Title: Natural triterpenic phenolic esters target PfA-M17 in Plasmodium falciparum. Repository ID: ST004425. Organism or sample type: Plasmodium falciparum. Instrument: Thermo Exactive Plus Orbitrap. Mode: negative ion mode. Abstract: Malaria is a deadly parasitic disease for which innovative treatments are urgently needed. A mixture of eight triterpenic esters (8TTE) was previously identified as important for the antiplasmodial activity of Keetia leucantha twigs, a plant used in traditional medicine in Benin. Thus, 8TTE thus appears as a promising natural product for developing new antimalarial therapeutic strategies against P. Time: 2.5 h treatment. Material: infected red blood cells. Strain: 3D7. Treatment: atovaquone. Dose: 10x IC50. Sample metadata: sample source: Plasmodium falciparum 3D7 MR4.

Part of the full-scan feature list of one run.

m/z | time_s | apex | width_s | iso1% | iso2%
296.222 | 993 | 5.4e5 | 8 | 18 | -
447.307 | 994 | 9.8e5 | 7 | 25 | -
295.142 | 995 | 5.3e5 | 14 | - | -
275.169 | 995 | 4.7e5 | 9 | - | -
259.166 | 996 | 1.8e6 | 12 | 13 | -
285.254 | 997 | 8.3e5 | 13 | 17 | -
628.647 | 997 | 2.1e6 | 9 | 65 | -
345.275 | 997 | 7.8e5 | 16 | 20 | -
279.207 | 997 | 5.0e5 | 7 | 17 | -
314.196 | 999 | 1.9e6 | 8 | 18 | -
459.307 | 1000 | 2.7e6 | 7 | 27 | 4
266.175 | 1000 | 6.0e5 | 8 | 17 | -
440.312 | 1001 | 5.8e5 | 7 | 26 | -
344.243 | 1001 | 5.0e5 | 10 | 19 | -
425.265 | 1002 | 6.2e5 | 5 | 23 | -
513.389 | 1004 | 5.1e5 | 6 | 33 | -
547.431 | 1004 | 3.0e6 | 9 | 31 | 6
528.437 | 1004 | 8.6e5 | 8 | 30 | 5
272.186 | 1005 | 1.0e6 | 13 | 18 | -
302.196 | 1005 | 9.2e5 | 20 | 16 | -
362.271 | 1006 | 5.2e5 | 9 | 18 | 21
289.165 | 1007 | 1.2e6 | 14 | 16 | -
545.416 | 1007 | 7.7e5 | 7 | 33 | -
445.698 | 1009 | 3.0e6 | 7 | 46 | -
892.403 | 1009 | 1.1e6 | 7 | 45 | 13
432.180 | 1009 | 7.4e5 | 7 | 19 | -
286.202 | 1011 | 6.4e5 | 9 | 18 | -
258.134 | 1011 | 6.9e5 | 9 | 14 | -
260.186 | 1011 | 5.4e5 | 9 | 14 | -
294.111 | 1011 | 5.4e5 | 6 | 13 | 35
278.175 | 1012 | 1.0e6 | 8 | 18 | -
332.260 | 1013 | 7.4e5 | 7 | 16 | -
559.395 | 1014 | 7.5e5 | 10 | 32 | 6
533.416 | 1014 | 5.4e5 | 7 | 31 | -
405.281 | 1015 | 4.7e5 | 17 | - | -
401.337 | 1016 | 8.0e5 | 12 | 23 | -
601.514 | 1017 | 2.3e6 | 6 | 34 | 7
286.165 | 1017 | 1.4e6 | 8 | 14 | -
261.133 | 1018 | 2.2e6 | 8 | 13 | -
445.363 | 1018 | 6.0e5 | 8 | 26 | -
459.379 | 1018 | 3.3e6 | 7 | 27 | 4
544.431 | 1018 | 7.1e5 | 7 | 29 | 6
314.269 | 1018 | 5.8e5 | 9 | 20 | -
303.191 | 1020 | 4.7e5 | 17 | - | -
284.186 | 1021 | 2.2e6 | 7 | 16 | -
250.180 | 1021 | 6.0e5 | 7 | 17 | -
529.420 | 1023 | 3.0e6 | 7 | 31 | 5
515.405 | 1023 | 5.5e5 | 9 | 32 | -
387.285 | 1024 | 1.5e6 | 9 | 21 | -
429.368 | 1025 | 4.2e6 | 14 | 29 | 4
252.196 | 1025 | 8.5e5 | 7 | 16 | -
388.269 | 1025 | 5.0e5 | 18 | 24 | -
499.410 | 1026 | 4.6e6 | 8 | 30 | 5
264.136 | 1026 | 1.3e6 | 15 | 13 | 34
316.212 | 1026 | 2.2e6 | 13 | - | -
284.258 | 1027 | 7.3e5 | 11 | 21 | -
513.389 | 1027 | 3.4e6 | 8 | 30 | 5
343.259 | 1027 | 1.7e6 | 12 | 20 | -
397.306 | 1028 | 3.7e6 | 11 | 25 | 2
258.134 | 1029 | 4.3e6 | 6 | 13 | -
443.348 | 1029 | 1.7e6 | 10 | 26 | 4
487.301 | 1029 | 6.9e5 | 6 | 28 | -
531.400 | 1029 | 6.9e5 | 10 | 29 | -
318.191 | 1030 | 6.8e5 | 8 | 21 | 8
457.327 | 1031 | 5.4e5 | 12 | 29 | -
332.260 | 1031 | 1.6e6 | 13 | - | -
299.269 | 1033 | 1.9e6 | 10 | 18 | -
483.415 | 1033 | 1.3e6 | 6 | 30 | 4
497.395 | 1033 | 1.2e6 | 7 | 30 | -
300.217 | 1033 | 7.5e5 | 9 | 19 | -
344.243 | 1033 | 4.9e5 | 10 | 20 | -
359.290 | 1034 | 3.7e6 | 10 | 21 | 2
258.170 | 1035 | 8.6e5 | 14 | 16 | -
513.426 | 1035 | 4.7e5 | 8 | 32 | -
477.368 | 1035 | 4.8e5 | 5 | 32 | -
302.160 | 1036 | 9.4e5 | 9 | 16 | -
262.165 | 1036 | 5.4e5 | 6 | 13 | -
423.322 | 1036 | 6.4e5 | 7 | 25 | -
493.364 | 1036 | 6.1e5 | 7 | 31 | -
353.280 | 1037 | 1.8e6 | 6 | - | -
256.155 | 1038 | 1.9e6 | 8 | 16 | -
340.248 | 1039 | 5.6e5 | 7 | 20 | -
375.277 | 1040 | 6.0e5 | 14 | 21 | 32
420.286 | 1040 | 7.1e5 | 7 | 24 | -
427.280 | 1041 | 6.9e5 | 6 | 25 | 7
399.322 | 1042 | 3.0e6 | 11 | 24 | 3
441.296 | 1042 | 2.7e6 | 7 | 23 | 4
425.265 | 1042 | 2.3e6 | 5 | 25 | 2
552.437 | 1042 | 1.6e6 | 6 | 31 | 5
459.306 | 1042 | 1.3e6 | 7 | 22 | -
529.011 | 1042 | 9.5e5 | 6 | 21 | -
425.301 | 1042 | 8.4e5 | 9 | 26 | -
339.301 | 1042 | 7.0e5 | 12 | 21 | -
371.254 | 1042 | 6.5e5 | 7 | 23 | -
545.343 | 1042 | 3.3e6 | 5 | 29 | 6
332.207 | 1042 | 2.7e6 | 7 | 17 | -
512.369 | 1042 | 2.7e6 | 7 | 30 | 5
368.183 | 1042 | 7.6e5 | 9 | - | -
299.233 | 1043 | 6.4e5 | 15 | 22 | -
491.311 | 1044 | 8.5e5 | 5 | 38 | -
278.175 | 1044 | 1.9e6 | 7 | 17 | -
338.197 | 1045 | 1.4e6 | 7 | 19 | -
627.639 | 1045 | 8.2e5 | 6 | 67 | -
422.301 | 1046 | 9.4e5 | 5 | 28 | -
260.150 | 1046 | 1.6e6 | 6 | 13 | -
335.210 | 1046 | 8.7e5 | 14 | 18 | 32
353.280 | 1047 | 3.7e6 | 6 | 22 | 2
296.186 | 1048 | 1.5e6 | 7 | 19 | -
428.312 | 1050 | 8.0e5 | 8 | 25 | 7
274.202 | 1051 | 3.3e6 | 9 | 16 | 1
314.196 | 1051 | 2.6e6 | 7 | 17 | -
284.259 | 1051 | 1.3e6 | 7 | 18 | -
266.212 | 1051 | 8.2e5 | 6 | 17 | -
332.260 | 1052 | 2.2e6 | 6 | 18 | 4
429.368 | 1052 | 1.2e6 | 7 | 26 | -
485.431 | 1052 | 9.4e5 | 5 | 30 | -
457.400 | 1052 | 6.5e5 | 7 | 27 | -
356.207 | 1052 | 6.0e5 | 7 | 20 | -
499.410 | 1052 | 4.3e6 | 5 | 30 | 5
331.264 | 1052 | 5.3e5 | 6 | 15 | 74
316.212 | 1053 | 2.6e6 | 9 | 18 | -
284.186 | 1054 | 3.5e6 | 6 | 16 | -
401.337 | 1054 | 1.1e6 | 11 | 25 | -
310.238 | 1054 | 5.1e5 | 6 | 20 | -
282.243 | 1056 | 1.9e6 | 6 | 18 | -
385.306 | 1057 | 1.8e6 | 12 | - | -
369.275 | 1057 | 5.1e5 | 9 | 20 | -
529.421 | 1058 | 6.3e5 | 5 | 31 | -
543.400 | 1058 | 1.2e6 | 4 | 33 | -
278.116 | 1060 | 8.1e5 | 7 | 16 | 31
383.291 | 1060 | 8.1e5 | 13 | 26 | -
527.405 | 1060 | 4.3e6 | 5 | 30 | 5
526.385 | 1060 | 2.8e6 | 7 | 30 | 5
350.920 | 1060 | 2.4e6 | 165 | - | -
459.306 | 1060 | 1.9e6 | 6 | 25 | -
439.281 | 1060 | 1.9e6 | 5 | 25 | -
436.317 | 1060 | 1.6e6 | 6 | 27 | -
308.147 | 1060 | 1.6e6 | 7 | 18 | -
441.333 | 1060 | 1.5e6 | 7 | 26 | -
566.452 | 1060 | 1.4e6 | 7 | 40 | 6
442.280 | 1060 | 1.2e6 | 5 | 24 | -
270.207 | 1060 | 1.0e6 | 19 | 16 | -
525.353 | 1060 | 9.2e5 | 10 | 28 | -
253.155 | 1060 | 8.6e5 | 5 | 17 | -
522.353 | 1060 | 8.3e5 | 6 | 36 | -
262.121 | 1060 | 8.0e5 | 6 | - | -
452.312 | 1060 | 7.1e5 | 6 | 32 | -
483.306 | 1060 | 6.4e5 | 7 | 24 | -
372.902 | 1060 | 6.2e5 | 155 | - | -
385.270 | 1061 | 2.5e6 | 8 | 23 | -
288.162 | 1061 | 2.3e6 | 6 | - | -
475.277 | 1061 | 2.0e6 | 5 | 26 | -
424.090 | 1061 | 1.1e6 | 7 | 16 | -
471.342 | 1061 | 8.8e5 | 7 | 21 | -
400.233 | 1061 | 8.4e5 | 8 | - | -
636.494 | 1061 | 7.7e5 | 6 | - | -
454.327 | 1061 | 6.3e5 | 8 | 20 | -
386.254 | 1061 | 6.0e5 | 9 | 28 | -
612.651 | 1061 | 5.0e5 | 8 | 79 | -
425.301 | 1062 | 6.6e5 | 7 | 29 | -
358.259 | 1062 | 6.6e5 | 6 | 14 | -
540.364 | 1062 | 5.3e5 | 7 | 38 | -
402.249 | 1062 | 5.0e5 | 11 | 21 | -
413.348 | 1062 | 4.9e5 | 6 | - | -
473.322 | 1062 | 3.9e6 | 8 | 24 | -
457.327 | 1062 | 2.4e6 | 6 | 24 | 4
286.165 | 1062 | 1.0e6 | 12 | - | -
331.172 | 1062 | 9.0e5 | 7 | 10 | -
287.165 | 1062 | 5.6e5 | 6 | - | -
441.296 | 1063 | 9.0e5 | 11 | 23 | -
580.432 | 1063 | 7.0e5 | 6 | 38 | -
578.416 | 1063 | 6.2e5 | 5 | 31 | -
467.311 | 1063 | 6.1e5 | 6 | 25 | -
423.286 | 1063 | 1.8e6 | 5 | 22 | -
515.332 | 1063 | 7.0e5 | 8 | - | -
470.322 | 1063 | 6.0e5 | 7 | 32 | -
564.436 | 1063 | 5.0e5 | 9 | 33 | -
353.280 | 1064 | 2.2e6 | 7 | 22 | -
513.353 | 1064 | 6.1e5 | 7 | 33 | -
351.264 | 1064 | 1.6e6 | 6 | 22 | -
306.191 | 1065 | 2.3e6 | 18 | 16 | -
300.217 | 1065 | 1.1e6 | 9 | 15 | -
456.343 | 1066 | 7.4e5 | 7 | 25 | -
368.243 | 1067 | 7.0e5 | 7 | 23 | -
517.311 | 1067 | 6.7e5 | 5 | 28 | -
308.126 | 1067 | 4.8e6 | 6 | 14 | 33
332.169 | 1067 | 2.4e6 | 13 | 16 | -
515.296 | 1067 | 9.9e5 | 6 | 26 | -
488.286 | 1067 | 6.6e5 | 6 | 25 | -
460.254 | 1067 | 4.8e5 | 4 | 23 | -
446.239 | 1068 | 5.3e5 | 7 | 28 | -
510.390 | 1068 | 5.2e5 | 10 | - | -
258.170 | 1068 | 2.2e6 | 11 | 16 | -
502.349 | 1068 | 1.6e6 | 5 | 26 | -
271.155 | 1068 | 1.1e6 | 8 | 18 | -
264.160 | 1068 | 1.1e6 | 6 | 16 | -
432.259 | 1068 | 1.1e6 | 6 | 23 | -
324.181 | 1068 | 8.4e5 | 7 | 21 | -
458.359 | 1068 | 7.0e5 | 6 | 27 | -
268.155 | 1069 | 9.2e5 | 7 | 15 | -
485.286 | 1069 | 6.4e5 | 7 | 29 | -
531.327 | 1069 | 4.9e5 | 5 | 32 | -
344.243 | 1069 | 7.4e5 | 7 | 21 | -
260.150 | 1072 | 1.6e6 | 5 | 14 | -
282.207 | 1072 | 1.2e6 | 7 | 19 | -
501.317 | 1072 | 5.6e5 | 9 | 29 | -
270.134 | 1072 | 1.1e6 | 5 | 13 | -
343.259 | 1073 | 2.8e6 | 12 | 20 | -
401.337 | 1073 | 1.9e6 | 8 | 24 | -
282.243 | 1073 | 1.2e6 | 5 | 18 | -
353.280 | 1074 | 2.6e6 | 10 | 24 | -
571.358 | 1074 | 7.5e5 | 5 | 31 | -
573.410 | 1075 | 1.8e6 | 12 | 32 | 6
284.186 | 1075 | 1.7e6 | 5 | 16 | -
533.416 | 1075 | 1.6e6 | 4 | 31 | -
547.431 | 1075 | 9.4e5 | 5 | 28 | -
406.278 | 1075 | 8.9e5 | 5 | 17 | 23
362.271 | 1075 | 6.5e5 | 6 | - | -
581.452 | 1075 | 5.5e5 | 7 | 26 | -
599.462 | 1076 | 1.3e6 | 4 | 30 | -
597.410 | 1076 | 1.1e6 | 4 | 37 | -
601.514 | 1076 | 8.7e5 | 4 | 37 | -
360.238 | 1076 | 7.3e5 | 10 | 20 | -
411.322 | 1076 | 5.5e5 | 8 | 30 | -
459.379 | 1076 | 5.3e5 | 7 | 26 | -
517.420 | 1077 | 4.4e6 | 6 | 31 | 5
557.415 | 1077 | 2.5e6 | 6 | 34 | -
255.123 | 1077 | 2.2e6 | 5 | 13 | -
585.519 | 1077 | 2.1e6 | 4 | 33 | 7
529.421 | 1077 | 1.6e6 | 13 | - | -
543.400 | 1077 | 1.3e6 | 6 | 28 | -
384.238 | 1077 | 1.2e6 | 5 | 24 | -
509.431 | 1077 | 8.3e5 | 5 | 29 | -
483.306 | 1078 | 7.2e5 | 7 | 33 | -
266.175 | 1079 | 5.0e6 | 6 | 15 | -
541.348 | 1079 | 2.5e6 | 6 | 29 | -
514.410 | 1079 | 2.1e6 | 5 | 32 | -
289.164 | 1079 | 1.3e6 | 8 | 16 | -
301.212 | 1079 | 1.1e6 | 8 | 18 | -
526.457 | 1079 | 1.0e6 | 6 | 34 | -
460.363 | 1079 | 7.2e5 | 7 | 23 | -
499.410 | 1079 | 6.8e5 | 11 | 34 | -
443.384 | 1079 | 3.5e6 | 8 | 29 | -
511.410 | 1079 | 3.0e6 | 6 | 29 | -
286.201 | 1079 | 2.2e6 | 14 | 16 | -
531.436 | 1079 | 2.0e6 | 8 | 29 | -
390.283 | 1079 | 2.0e6 | 7 | 18 | -
515.296 | 1079 | 1.4e6 | 7 | 29 | -
366.261 | 1079 | 1.3e6 | 8 | 20 | -
344.279 | 1079 | 1.3e6 | 8 | - | -
492.416 | 1079 | 1.0e6 | 6 | 26 | -
389.287 | 1079 | 1.0e6 | 8 | 15 | 35
344.207 | 1079 | 9.3e5 | 7 | 19 | -
591.506 | 1079 | 8.9e5 | 5 | 42 | -
555.436 | 1079 | 8.6e5 | 5 | 30 | -
584.499 | 1079 | 8.3e5 | 10 | 33 | -
320.235 | 1079 | 8.3e5 | 5 | 19 | -
528.436 | 1079 | 8.3e5 | 7 | 25 | -
568.504 | 1079 | 7.9e5 | 6 | 26 | -
487.301 | 1079 | 7.8e5 | 7 | 25 | -
583.467 | 1079 | 7.1e5 | 6 | - | -
326.233 | 1079 | 7.0e5 | 7 | - | -
458.347 | 1079 | 6.3e5 | 7 | 22 | -
530.424 | 1079 | 5.9e5 | 13 | - | -
302.160 | 1079 | 5.5e5 | 7 | - | -
496.399 | 1079 | 5.4e5 | 4 | 40 | -
482.204 | 1079 | 5.3e5 | 6 | - | -
545.452 | 1079 | 5.1e5 | 6 | - | -
475.301 | 1079 | 5.1e5 | 7 | 36 | -
380.246 | 1079 | 5.0e5 | 6 | - | -
485.286 | 1080 | 4.7e6 | 5 | 25 | -
527.405 | 1080 | 4.6e6 | 5 | 39 | -
497.431 | 1080 | 3.7e6 | 10 | 29 | -
514.457 | 1080 | 2.4e6 | 5 | 35 | -
282.171 | 1080 | 1.4e6 | 8 | 15 | -
653.557 | 1080 | 1.2e6 | 6 | 42 | -
353.048 | 1080 | 7.0e5 | 4 | - | -
499.447 | 1080 | 6.5e5 | 10 | 25 | -
252.196 | 1080 | 4.9e5 | 6 | - | -
289.212 | 1080 | 2.6e6 | 7 | 14 | -
489.317 | 1080 | 6.5e5 | 8 | 29 | -
486.317 | 1080 | 5.3e5 | 6 | - | -
348.163 | 1080 | 4.9e5 | 6 | - | -
542.452 | 1081 | 2.7e6 | 6 | 33 | 6
501.317 | 1081 | 8.1e5 | 6 | 26 | -
500.333 | 1081 | 8.0e5 | 5 | 25 | -
543.436 | 1081 | 1.6e6 | 7 | 33 | -
284.293 | 1081 | 5.3e5 | 7 | - | -
635.654 | 1081 | 4.9e5 | 7 | 65 | -
428.312 | 1082 | 4.8e6 | 7 | 25 | 4
317.207 | 1082 | 4.4e6 | 6 | 18 | -
466.291 | 1082 | 4.1e6 | 4 | 24 | -
527.441 | 1082 | 4.0e6 | 4 | 29 | 4
257.186 | 1082 | 2.0e6 | 7 | 13 | -
318.191 | 1082 | 1.2e6 | 7 | - | -
553.457 | 1082 | 2.9e6 | 6 | 33 | 6
485.358 | 1082 | 1.7e6 | 4 | 26 | -
511.337 | 1082 | 1.6e6 | 4 | 26 | -
508.410 | 1082 | 1.5e6 | 6 | 30 | -
278.152 | 1082 | 5.1e5 | 6 | - | -
466.327 | 1083 | 1.7e6 | 4 | 29 | -
399.358 | 1083 | 1.6e6 | 6 | 26 | -
511.374 | 1083 | 9.1e5 | 4 | 29 | -
345.238 | 1083 | 5.3e5 | 9 | - | -
312.181 | 1084 | 4.7e6 | 6 | 18 | -
268.191 | 1084 | 4.5e6 | 6 | 17 | -
471.342 | 1084 | 4.2e6 | 4 | 28 | 4
328.212 | 1084 | 2.9e6 | 6 | 19 | -
356.243 | 1084 | 1.6e6 | 6 | 20 | -
447.296 | 1084 | 8.5e5 | 4 | 24 | -
453.441 | 1084 | 7.1e5 | 6 | 28 | -
345.275 | 1084 | 5.7e5 | 10 | - | -
524.405 | 1084 | 5.2e5 | 7 | - | -
316.212 | 1085 | 3.9e6 | 6 | 17 | -
565.457 | 1085 | 2.4e6 | 4 | 39 | 6
457.327 | 1085 | 1.1e6 | 12 | 24 | -
264.136 | 1085 | 1.2e6 | 5 | 14 | 34
452.312 | 1085 | 6.2e5 | 4 | - | -
582.411 | 1085 | 5.4e5 | 4 | 30 | -
368.243 | 1086 | 4.7e5 | 6 | - | -
507.342 | 1087 | 4.9e6 | 4 | 29 | 5
495.343 | 1087 | 2.4e6 | 5 | 30 | -
301.176 | 1087 | 5.8e5 | 6 | - | -
439.317 | 1087 | 2.1e6 | 4 | 27 | -
284.150 | 1087 | 7.7e5 | 6 | 17 | -
331.172 | 1087 | 6.6e5 | 9 | - | -
556.358 | 1087 | 5.9e5 | 9 | - | -
585.410 | 1087 | 5.6e5 | 4 | 34 | -
469.290 | 1088 | 2.0e6 | 7 | 26 | -
332.169 | 1088 | 1.3e6 | 10 | 12 | -
522.353 | 1088 | 5.5e5 | 10 | 38 | -
525.353 | 1089 | 2.9e6 | 7 | 32 | 4
434.301 | 1089 | 2.6e6 | 6 | 27 | -
308.147 | 1089 | 1.5e6 | 7 | 14 | -
513.353 | 1089 | 9.1e5 | 19 | 30 | -
539.332 | 1089 | 8.3e5 | 10 | 27 | -
459.306 | 1089 | 8.0e5 | 11 | - | -
472.290 | 1089 | 6.0e5 | 4 | 24 | -
475.277 | 1089 | 3.7e6 | 6 | 29 | -
473.322 | 1089 | 3.0e6 | 15 | - | -
499.301 | 1089 | 2.2e6 | 9 | 25 | -
310.165 | 1089 | 1.1e6 | 6 | 17 | -
480.343 | 1089 | 9.9e5 | 5 | 29 | -
262.121 | 1089 | 8.8e5 | 8 | 16 | 33
465.295 | 1089 | 7.7e5 | 5 | 25 | -
413.352 | 1089 | 5.6e5 | 6 | - | -
540.364 | 1090 | 1.8e6 | 8 | 31 | -
253.191 | 1090 | 1.4e6 | 7 | 17 | -
424.090 | 1090 | 1.1e6 | 10 | 16 | -
483.306 | 1090 | 8.4e5 | 10 | - | -
498.354 | 1090 | 5.1e5 | 7 | 24 | -
467.311 | 1090 | 4.3e6 | 6 | 26 | 4
287.196 | 1090 | 1.7e6 | 7 | 17 | -
261.170 | 1090 | 9.0e5 | 7 | - | -
400.233 | 1090 | 5.8e5 | 13 | - | -
511.410 | 1091 | 4.1e6 | 8 | 33 | -
300.181 | 1091 | 2.3e6 | 15 | - | -
284.267 | 1091 | 1.1e6 | 6 | 20 | -
474.325 | 1091 | 7.9e5 | 10 | 15 | -
454.326 | 1091 | 6.3e5 | 10 | 35 | -
538.348 | 1091 | 4.7e5 | 7 | 36 | -
569.525 | 1091 | 3.0e6 | 5 | 34 | 7
523.337 | 1091 | 2.2e6 | 10 | 30 | 5
443.312 | 1091 | 1.6e6 | 5 | 23 | -
471.306 | 1092 | 2.9e6 | 6 | 29 | -
484.338 | 1092 | 1.7e6 | 8 | 33 | -
284.250 | 1092 | 1.1e6 | 6 | - | -
284.268 | 1092 | 8.2e5 | 5 | 27 | -
256.227 | 1092 | 7.6e5 | 6 | 18 | -
470.322 | 1093 | 1.3e6 | 11 | 25 | -
346.186 | 1093 | 5.3e5 | 6 | - | -
529.348 | 1093 | 3.7e6 | 5 | 28 | 6
284.252 | 1093 | 1.1e6 | 6 | - | -
441.296 | 1093 | 5.1e5 | 26 | 30 | -
317.207 | 1094 | 3.4e6 | 7 | 17 | -
282.243 | 1094 | 1.3e6 | 6 | 16 | -
274.165 | 1094 | 1.3e6 | 26 | 18 | -
362.218 | 1094 | 8.1e5 | 6 | 18 | -
443.385 | 1094 | 8.0e5 | 11 | - | -
542.452 | 1094 | 5.7e5 | 5 | 34 | -
303.192 | 1094 | 1.1e6 | 7 | 14 | -
509.431 | 1094 | 5.9e5 | 5 | 31 | -
255.171 | 1095 | 2.0e6 | 7 | 13 | -
555.327 | 1095 | 9.1e5 | 4 | 27 | -
512.369 | 1095 | 5.5e5 | 11 | 33 | -
538.385 | 1095 | 5.4e5 | 9 | - | -
284.187 | 1095 | 2.9e6 | 10 | 16 | -
409.270 | 1096 | 4.9e5 | 6 | - | -
593.379 | 1096 | 1.1e6 | 4 | 33 | -
527.442 | 1096 | 1.1e6 | 7 | 27 | -
326.213 | 1096 | 7.8e5 | 5 | - | -
499.447 | 1097 | 1.3e6 | 6 | 31 | -
493.364 | 1097 | 8.5e5 | 6 | 36 | -
453.442 | 1097 | 8.0e5 | 8 | 27 | -
507.379 | 1097 | 5.7e5 | 4 | - | -
441.332 | 1098 | 3.6e6 | 6 | 26 | -
497.359 | 1098 | 1.1e6 | 17 | 28 | -
365.244 | 1098 | 1.0e6 | 6 | 21 | -
479.384 | 1098 | 7.0e5 | 4 | 32 | -
529.421 | 1098 | 6.8e5 | 9 | - | -
